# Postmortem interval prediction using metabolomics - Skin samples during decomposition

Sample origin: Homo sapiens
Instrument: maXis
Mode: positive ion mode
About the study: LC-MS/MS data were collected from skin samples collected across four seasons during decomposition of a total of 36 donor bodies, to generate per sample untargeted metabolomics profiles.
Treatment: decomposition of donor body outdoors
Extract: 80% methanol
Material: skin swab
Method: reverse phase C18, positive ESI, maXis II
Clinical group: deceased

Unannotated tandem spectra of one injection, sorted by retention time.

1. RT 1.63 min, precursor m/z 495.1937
166.041,3.7
196.099,2.7
234.084,4.1
247.089,2.9
263.088,3.4
291.195,3.4
294.029,2.5
319.227,2.4
336.995,4.8
337.054,18.9
337.107,100.0
337.311,3.1
338.072,5.7
338.106,14.3
339.112,3.2
370.211,3.5
373.223,2.6

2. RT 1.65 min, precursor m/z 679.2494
181.084,3.3
217.034,2.8
227.105,3.6
337.106,36.2
338.061,2.8
338.106,13.8
339.115,3.6
365.054,3.8
365.134,100.0
366.083,3.1
366.117,6.3
366.144,4.9
367.138,4.2
417.134,2.3
445.935,2.3
460.872,2.1
521.160,3.0

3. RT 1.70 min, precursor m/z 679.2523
151.074,4.4
243.104,2.3
252.995,4.2
256.291,2.9
318.192,4.2
337.098,76.0
338.094,13.2
364.130,2.8
365.018,13.1
365.052,9.4
365.139,100.0
366.094,13.1
366.133,23.2
367.147,3.2
399.153,3.3

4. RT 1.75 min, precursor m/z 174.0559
97.982,71.1
101.045,63.5
112.099,48.1
127.064,61.5
128.050,45.2
138.066,61.5
146.062,100.0
155.069,32.7

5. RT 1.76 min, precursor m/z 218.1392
105.032,100.0
120.088,29.6
141.090,33.8
154.126,62.0
157.050,47.9
158.143,42.2
172.113,50.7
172.133,81.7
173.135,40.1
197.013,39.4
202.146,41.5

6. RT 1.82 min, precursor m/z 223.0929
138.054,8.6
159.969,5.3
160.083,11.8
163.083,7.2
185.119,8.6
195.950,5.9
213.016,7.1
215.026,5.4
223.090,100.0

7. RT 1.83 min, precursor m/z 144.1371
101.062,59.3
107.043,44.4
122.023,100.0
125.108,12.0
127.082,57.4
140.008,44.4

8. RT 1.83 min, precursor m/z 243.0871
95.071,20.7
127.116,37.3
129.079,6.5
137.066,24.4
150.125,22.6
155.073,16.6
156.132,34.6
165.053,27.2
178.126,25.8
181.050,48.4
181.075,23.5
185.028,22.1
194.006,16.1
197.077,23.0
203.027,15.7
207.060,18.0
207.174,22.1
215.025,23.0
225.072,12.0
226.071,24.0
243.089,100.0

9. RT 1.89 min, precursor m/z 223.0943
105.027,2.3
131.060,2.8
158.061,2.0
160.059,1.8
177.046,2.8
182.067,1.8
199.097,1.6
202.016,1.0
205.089,3.2
206.058,2.0
206.078,2.9
207.136,2.6
213.086,1.6
223.094,100.0

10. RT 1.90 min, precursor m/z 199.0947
95.052,4.2
101.025,7.8
104.995,7.7
121.062,7.0
125.101,7.4
145.168,2.1
152.124,6.6
163.153,7.5
181.083,18.9
181.129,11.2
183.102,11.5
199.092,100.0

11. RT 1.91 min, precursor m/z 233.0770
102.973,11.9
140.107,11.6
141.070,15.5
158.094,6.5
170.101,15.3
173.054,4.1
187.096,15.3
200.967,10.4
204.103,12.1
217.110,11.6
233.076,100.0

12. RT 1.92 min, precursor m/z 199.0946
137.096,7.4
152.057,6.3
176.980,4.9
183.079,4.9
183.108,10.5
197.010,3.9
199.093,100.0

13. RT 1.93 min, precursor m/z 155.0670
93.070,16.3
112.115,18.4
128.118,8.6
136.118,20.3
149.981,3.4
155.070,100.0

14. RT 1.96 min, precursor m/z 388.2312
161.067,7.7
165.093,6.8
178.034,5.3
182.089,6.8
183.072,6.9
188.102,13.8
188.129,100.0
189.133,39.9
190.142,7.6
223.088,6.2
224.122,4.8
225.081,7.4
261.139,5.0
269.870,6.2
270.039,7.0
292.088,5.4
311.165,5.9
337.074,4.5
343.155,5.4
360.242,6.3
368.153,4.9
369.186,6.3

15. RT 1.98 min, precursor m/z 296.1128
108.998,17.9
127.117,8.8
138.005,17.2
169.150,24.5
179.138,19.0
181.937,8.8
182.008,100.0
183.099,30.3
220.147,13.9
234.979,21.9
238.000,8.8
241.075,23.7
250.107,16.1
251.106,22.6
259.007,18.2
261.109,18.2
271.070,16.8
276.158,20.1
278.109,15.0
279.200,17.5
291.046,18.2
296.111,53.7

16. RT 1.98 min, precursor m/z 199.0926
99.044,14.5
106.888,15.1
125.062,28.8
127.039,20.2
154.129,16.9
167.064,16.6
180.146,12.5
181.009,14.5
181.055,22.5
181.087,42.7
182.060,18.1
183.104,14.0
183.146,16.0
199.093,100.0

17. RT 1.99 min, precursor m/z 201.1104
111.048,13.6
116.001,14.4
123.079,9.9
125.059,12.0
127.067,10.2
139.058,13.1
139.077,17.5
140.103,12.3
151.083,11.3
165.094,12.3
166.052,15.4
166.103,12.3
166.125,24.9
167.101,11.8
183.081,40.6
183.107,55.5
184.125,24.9
185.031,8.6
201.107,100.0

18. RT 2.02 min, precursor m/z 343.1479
89.050,9.5
105.040,8.4
106.027,8.8
163.057,27.2
163.076,100.0
168.132,8.1
172.071,12.3
181.049,11.5
183.072,9.7
213.153,8.4
219.061,7.5
221.100,7.8
225.113,7.0
235.049,8.2
251.971,9.5
253.149,7.8
267.167,7.3
283.178,9.5
299.163,7.0
303.082,9.3
308.147,8.1
325.078,10.3

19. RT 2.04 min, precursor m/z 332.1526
85.028,11.2
105.039,20.7
137.047,6.2
148.062,7.2
148.992,7.9
149.062,100.0
150.071,7.6
154.090,6.6
162.103,5.8
166.096,9.7
167.075,6.6
173.133,8.7
179.059,8.1
207.106,6.4
210.977,7.7
215.131,5.8
233.142,8.0
235.026,7.0
256.088,7.3
315.072,7.0
315.116,14.9
317.109,10.2

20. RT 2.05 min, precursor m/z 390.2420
98.086,10.3
127.032,11.1
130.101,9.2
149.008,13.3
149.024,9.6
167.047,11.3
170.080,10.9
172.111,11.3
182.075,8.4
188.137,10.9
189.112,10.3
190.107,18.2
190.140,100.0
191.069,16.1
191.148,32.4
228.057,9.0
228.121,9.0
242.036,9.8
257.133,13.5
259.093,9.4
260.118,13.7
388.164,15.4

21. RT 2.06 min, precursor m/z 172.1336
88.043,5.5
97.105,6.6
112.050,3.3
112.109,8.5
113.114,8.8
123.084,8.6
125.096,7.2
126.137,6.8
130.130,4.4
149.992,6.0
150.021,2.7
153.098,4.5
154.105,5.4
154.126,10.7
155.087,1.8
155.108,6.5
156.101,3.9
172.136,100.0

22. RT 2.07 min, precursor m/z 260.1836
100.046,37.0
100.113,44.5
125.090,37.0
129.079,35.3
130.120,37.0
143.090,46.2
143.107,76.4
144.120,47.9
145.048,37.0
146.054,96.6
148.063,36.1
157.090,58.8
184.097,69.8
184.133,83.2
206.130,37.0
214.133,89.1
215.120,43.7
218.144,43.7
225.109,53.8
235.021,40.3
242.166,100.0
244.193,58.8

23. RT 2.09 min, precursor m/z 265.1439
95.086,71.2
97.020,80.8
97.029,79.5
115.076,61.6
141.012,78.1
143.103,89.0
146.069,71.2
155.113,87.7
161.092,74.0
165.097,98.6
167.088,100.0
177.155,68.5
183.014,65.8
183.109,67.1
197.891,65.8
200.112,64.4
203.075,64.4
205.044,67.1
210.155,68.5
221.157,67.1
235.120,75.3
247.139,76.7

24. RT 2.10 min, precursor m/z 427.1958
111.050,23.1
135.079,25.5
160.994,19.0
165.056,31.6
173.097,21.9
182.043,25.1
183.044,24.3
193.105,23.1
208.024,20.6
225.085,25.9
233.051,19.0
235.099,25.9
236.079,21.1
237.139,22.3
265.141,100.0
266.140,29.6
267.027,20.2
267.139,39.3
339.193,20.2
365.135,18.6
408.126,27.9
409.234,18.2

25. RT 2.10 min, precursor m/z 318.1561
105.034,29.7
108.044,25.1
149.000,18.9
150.064,20.7
151.058,17.7
158.049,20.4
160.037,17.7
168.029,15.2
186.038,32.2
191.055,18.0
191.123,16.7
204.037,37.8
227.093,31.9
260.052,18.9
260.155,18.0
272.054,18.3
272.157,56.3
277.111,19.8
280.108,16.4
300.194,16.4
316.200,26.9
318.159,100.0

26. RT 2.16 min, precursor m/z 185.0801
84.944,5.1
125.049,7.3
125.064,6.6
153.057,10.3
154.064,7.3
155.044,4.1
163.104,9.6
167.111,6.5
170.067,6.0
171.059,4.3
185.083,100.0

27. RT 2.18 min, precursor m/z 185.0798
109.020,6.0
125.063,23.9
139.022,13.3
140.110,11.0
151.079,21.5
153.035,8.0
154.053,14.8
155.062,14.4
167.100,7.1
167.123,13.3
168.134,10.3
169.079,11.6
170.055,21.1
185.079,100.0

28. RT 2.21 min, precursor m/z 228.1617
85.052,61.0
99.040,51.7
127.114,32.2
133.099,47.5
147.122,34.7
153.095,55.1
163.088,43.2
163.130,42.4
164.139,37.3
165.092,43.2
167.069,45.8
167.112,44.9
169.020,33.0
184.117,71.2
184.141,65.2
186.182,39.0
202.055,45.8
206.992,45.8
209.070,52.5
210.154,94.1
211.095,69.5
211.132,100.0

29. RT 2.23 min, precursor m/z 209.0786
97.062,4.6
128.051,6.1
134.104,3.3
139.033,4.7
162.127,3.0
165.138,5.2
166.096,3.0
169.119,3.2
181.091,3.6
190.075,3.3
190.121,11.6
191.123,11.0
193.103,9.4
193.129,10.2
209.075,100.0

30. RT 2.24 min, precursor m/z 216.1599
84.963,20.7
95.083,13.5
111.081,13.3
116.043,19.3
116.057,20.5
135.004,4.8
146.101,11.3
151.042,16.4
151.082,14.7
157.077,13.3
165.087,12.5
172.137,46.5
181.125,23.6
199.117,5.1
199.143,21.7
216.163,100.0

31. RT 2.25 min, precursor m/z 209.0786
92.055,3.5
109.057,3.3
144.113,3.4
162.120,1.6
169.121,3.0
178.068,2.6
178.087,1.1
179.037,2.1
190.071,1.0
190.122,33.1
191.010,3.2
191.105,2.8
191.130,7.4
193.131,2.1
209.078,100.0

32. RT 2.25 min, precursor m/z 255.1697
123.041,3.5
124.089,2.8
126.114,2.8
151.061,2.6
179.121,3.2
182.053,2.3
183.097,4.0
190.154,2.3
191.136,2.0
191.157,3.6
201.016,4.5
201.073,3.1
210.060,3.3
219.140,4.5
223.095,3.1
237.118,3.3
237.157,13.1
237.230,5.6
238.139,2.7
238.171,4.9
239.150,2.8
255.171,100.0

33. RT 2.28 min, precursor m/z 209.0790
112.081,7.3
131.086,14.4
149.060,11.1
161.999,9.1
163.079,9.9
167.085,13.6
189.036,16.2
190.120,26.8
191.039,16.7
191.113,26.3
193.071,16.7
194.061,13.6
209.078,100.0

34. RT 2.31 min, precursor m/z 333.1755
100.040,9.4
105.034,17.4
106.040,10.0
146.047,74.5
147.043,10.3
149.059,100.0
150.055,17.7
161.083,14.4
168.122,9.8
187.131,14.3
219.050,10.3
233.016,9.2
245.113,9.2
268.138,12.6
279.206,8.9
286.170,26.7
287.123,9.4
301.099,8.9
316.191,12.3
331.154,12.3
331.194,14.7
331.223,14.1

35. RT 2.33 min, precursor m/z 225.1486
85.019,17.9
105.075,9.9
121.095,4.2
123.118,57.0
125.063,16.1
138.050,11.5
142.982,11.9
161.119,8.2
166.094,9.0
179.109,14.3
179.160,8.4
181.097,8.2
184.101,12.4
184.148,28.9
189.130,6.8
197.121,6.2
207.129,100.0
208.128,9.0
208.144,17.0
208.234,3.5
209.111,11.5
209.150,14.3

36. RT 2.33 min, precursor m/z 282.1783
83.083,31.3
94.039,32.3
107.091,31.8
109.071,35.5
121.104,30.4
123.027,30.4
144.052,30.4
167.069,26.7
167.140,31.3
177.082,35.9
177.170,31.3
181.202,24.4
185.130,25.3
199.174,49.3
215.003,25.3
235.093,23.0
246.079,33.6
247.111,44.7
265.141,34.1
265.253,51.6
266.237,23.5
282.174,100.0

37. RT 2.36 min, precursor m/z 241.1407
97.025,6.2
111.006,6.6
113.096,6.6
127.078,5.6
138.095,5.6
149.088,4.3
153.087,6.4
163.088,3.5
165.091,4.5
184.128,5.9
186.057,7.2
194.113,5.3
195.102,6.1
195.147,2.8
196.965,4.3
199.167,7.6
207.137,5.1
222.125,5.1
222.146,8.4
223.127,5.9
224.092,3.2
241.141,100.0

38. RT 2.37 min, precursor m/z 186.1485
95.072,14.9
95.089,16.7
105.068,15.5
116.089,17.0
123.063,22.7
123.081,22.4
141.089,57.0
143.095,17.6
144.142,100.0
145.094,12.5
151.073,18.8
153.100,14.6
159.100,10.7
163.114,12.8
167.076,25.1
167.107,29.2
168.093,13.7
168.111,18.2
169.012,18.5
169.083,42.4
169.110,14.0
170.142,12.8

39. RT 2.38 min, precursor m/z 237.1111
103.119,23.8
167.046,16.1
167.156,9.9
169.065,16.7
171.027,15.2
180.106,15.2
188.127,11.1
192.101,13.0
192.133,4.6
199.058,12.4
221.120,10.5
221.226,18.6
224.083,14.6
237.112,100.0

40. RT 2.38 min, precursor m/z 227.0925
91.056,27.3
99.044,23.9
111.076,32.6
140.048,55.5
147.070,34.0
155.068,72.8
165.088,27.3
167.017,35.9
170.079,21.5
179.067,15.3
179.106,25.4
181.037,100.0
181.072,39.3
182.043,43.1
184.134,33.0
193.115,46.9
208.145,23.5
209.068,34.0
209.156,21.5
210.152,27.3
211.083,24.9
217.081,23.5

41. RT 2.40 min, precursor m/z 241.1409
99.048,7.7
113.103,2.4
115.034,6.7
118.050,9.4
130.120,7.1
132.093,6.8
159.118,8.4
161.089,8.0
165.096,12.7
168.050,5.3
193.122,7.8
195.098,11.8
198.166,6.6
199.065,2.4
199.100,8.4
205.088,4.7
205.131,9.3
207.101,6.6
223.090,5.8
223.138,9.1
236.047,3.6
241.139,100.0

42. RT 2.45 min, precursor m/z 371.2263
89.059,19.7
133.089,16.0
137.064,17.1
168.073,20.0
177.112,31.7
191.108,15.2
211.114,19.2
233.160,16.5
239.142,20.3
249.060,15.5
256.200,16.5
262.149,19.2
289.141,15.5
323.163,25.1
326.161,15.5
339.083,19.7
348.132,20.8
353.185,37.3
356.225,17.3
369.165,16.8
369.211,27.7
371.223,100.0

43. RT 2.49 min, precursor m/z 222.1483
161.061,14.0
175.084,12.9
176.141,40.0
177.049,10.9
177.088,16.9
178.074,9.1
181.049,9.1
181.086,13.7
183.127,28.0
204.070,8.9
204.124,42.6
204.142,54.0
205.089,16.0
205.127,14.3
207.139,21.1
215.060,9.4
222.145,100.0

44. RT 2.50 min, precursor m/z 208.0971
91.057,31.5
93.072,32.9
99.071,39.9
105.038,30.1
107.064,43.4
139.045,41.2
139.872,23.1
157.132,41.2
163.084,37.1
163.116,49.6
189.091,34.3
190.089,82.5
193.976,42.6
208.094,100.0

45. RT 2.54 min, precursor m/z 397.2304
105.073,4.9
118.052,5.8
149.063,5.7
180.005,5.1
189.108,5.8
195.026,4.9
209.077,4.4
210.035,8.2
210.107,100.0
211.041,5.7
211.113,19.2
212.115,5.3
220.093,5.2
230.093,5.2
251.079,4.6
251.132,7.3
274.088,4.9
335.119,4.9
337.093,5.4
380.169,4.7
380.188,4.6
395.170,4.3

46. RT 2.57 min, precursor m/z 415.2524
89.062,19.1
133.089,80.2
177.076,37.4
177.099,23.5
177.112,27.1
178.128,18.8
186.994,18.2
208.804,19.4
221.111,17.9
230.067,18.8
233.079,21.9
239.155,24.1
240.127,24.1
253.173,37.6
256.109,21.0
372.228,19.4
398.068,18.2
398.146,23.1
398.246,24.7
413.186,49.1
413.230,21.6
415.250,100.0

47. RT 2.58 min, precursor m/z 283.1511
95.051,5.8
98.061,4.3
126.098,5.1
129.094,3.6
170.081,3.9
177.130,3.8
185.163,8.4
207.096,5.0
209.117,3.8
213.101,3.6
239.131,4.7
247.184,4.8
247.238,5.3
265.129,10.5
265.152,8.5
265.256,4.2
266.142,5.0
266.190,3.8
267.102,6.5
281.136,8.0
281.176,5.0
283.148,100.0

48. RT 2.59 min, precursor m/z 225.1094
97.062,21.6
125.051,21.2
135.080,22.9
135.123,25.9
143.104,16.5
151.153,22.5
161.104,20.4
161.125,30.5
163.079,20.4
164.068,17.0
167.107,15.3
178.068,28.0
179.076,26.3
179.157,50.9
182.967,17.4
207.056,17.4
207.111,17.0
207.126,17.8
207.146,15.3
209.157,20.8
223.113,20.4
225.106,100.0

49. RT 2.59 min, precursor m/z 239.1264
106.032,7.3
109.091,5.8
111.065,6.3
123.084,5.3
135.039,8.6
141.081,7.6
152.022,7.1
153.091,6.8
159.107,6.3
163.097,7.7
165.129,7.9
167.079,6.2
177.096,7.3
192.133,8.3
193.130,8.1
210.090,6.1
220.129,8.9
221.064,5.5
221.140,6.1
222.152,10.0
223.125,9.3
239.123,100.0

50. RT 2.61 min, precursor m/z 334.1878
109.093,15.1
127.042,14.3
131.040,20.4
143.077,14.8
149.063,100.0
150.068,36.5
154.120,14.3
158.967,15.6
163.106,18.8
172.131,86.0
176.088,15.9
232.068,28.6
233.123,16.7
241.049,16.4
245.089,20.4
250.149,18.2
280.141,17.7
286.163,21.7
299.167,14.6
315.105,15.9
317.153,15.3
332.219,19.6

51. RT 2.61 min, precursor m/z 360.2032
105.019,5.2
116.060,5.1
128.070,16.6
143.109,4.9
156.062,23.4
163.075,39.9
172.032,7.7
174.058,6.5
174.080,42.5
200.134,5.0
278.161,4.9
305.192,5.8
306.150,5.9
314.187,10.2
341.195,5.9
342.224,12.0
342.255,5.6
343.106,5.9
344.192,4.9
358.186,6.1
358.204,5.7
360.201,100.0

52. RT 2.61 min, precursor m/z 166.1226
120.040,9.2
123.114,9.6
125.981,12.4
134.064,9.8
144.000,7.6
148.042,8.5
148.098,8.3
149.044,12.0
161.011,12.9
162.005,15.7
166.125,100.0

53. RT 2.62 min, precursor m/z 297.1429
99.054,52.4
100.037,37.0
116.095,37.0
153.122,32.1
179.102,32.1
187.119,40.1
199.196,37.6
205.171,59.9
220.095,35.2
231.045,40.1
234.087,48.7
234.105,37.6
237.118,32.7
251.139,100.0
252.105,41.4
263.181,32.7
265.159,74.1
278.064,38.9
279.116,47.5
281.170,40.1
295.100,66.7
295.161,59.9

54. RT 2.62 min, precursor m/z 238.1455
109.052,71.4
158.107,46.0
176.113,100.0
192.991,87.3
193.131,54.0
201.129,63.5
203.070,69.8
206.022,73.0
211.025,71.4
216.009,84.1
216.040,58.7
221.127,95.2
222.174,47.6
231.052,76.2
231.167,54.0

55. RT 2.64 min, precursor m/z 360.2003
119.043,13.0
128.063,13.5
128.094,15.4
156.058,23.0
158.059,16.8
158.115,13.7
163.071,95.8
164.088,25.6
172.059,38.4
173.127,14.7
174.054,17.8
174.071,19.0
175.083,17.3
176.083,13.5
187.073,22.5
197.072,13.3
198.074,13.3
208.089,15.6
225.079,14.2
272.117,19.7
358.177,20.4
360.203,100.0

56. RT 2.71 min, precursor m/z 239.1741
83.091,8.1
95.084,7.3
110.059,9.0
131.988,5.9
137.088,6.5
141.087,7.1
155.059,6.2
163.105,6.2
167.111,5.9
187.151,8.3
193.159,6.0
208.136,5.9
211.244,6.0
213.092,6.7
220.096,6.4
220.175,5.3
221.145,16.7
221.165,19.4
233.070,6.2
235.046,7.6
235.081,13.6
239.174,100.0

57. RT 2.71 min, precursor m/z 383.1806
122.078,29.7
165.053,39.0
167.079,79.5
177.906,33.3
197.084,28.2
207.071,41.0
217.094,46.7
219.102,31.8
222.097,28.7
223.101,29.7
224.126,33.3
237.083,36.9
268.131,36.9
293.185,32.3
305.136,30.3
314.170,29.2
331.161,28.7
337.166,29.7
347.164,29.2
365.176,100.0
381.202,72.3
381.289,42.0

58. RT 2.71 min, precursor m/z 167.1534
95.051,2.2
98.057,0.8
109.065,1.6
110.076,2.2
145.998,1.9
149.060,1.3
149.105,2.2
162.019,2.0
167.154,100.0

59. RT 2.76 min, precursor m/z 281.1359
100.099,4.7
101.061,4.4
123.079,4.9
139.038,4.1
141.099,4.1
165.090,10.2
172.975,3.9
181.102,4.0
204.130,5.5
207.101,5.4
227.051,4.7
229.099,3.7
236.111,3.5
245.134,7.6
251.101,3.5
263.139,6.0
263.167,5.1
264.151,6.1
265.144,14.4
279.118,9.8
279.233,3.7
281.134,100.0

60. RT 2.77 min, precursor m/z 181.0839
93.071,9.6
113.964,7.3
135.113,7.3
159.964,7.0
164.108,8.5
170.962,7.8
179.059,6.9
181.082,100.0
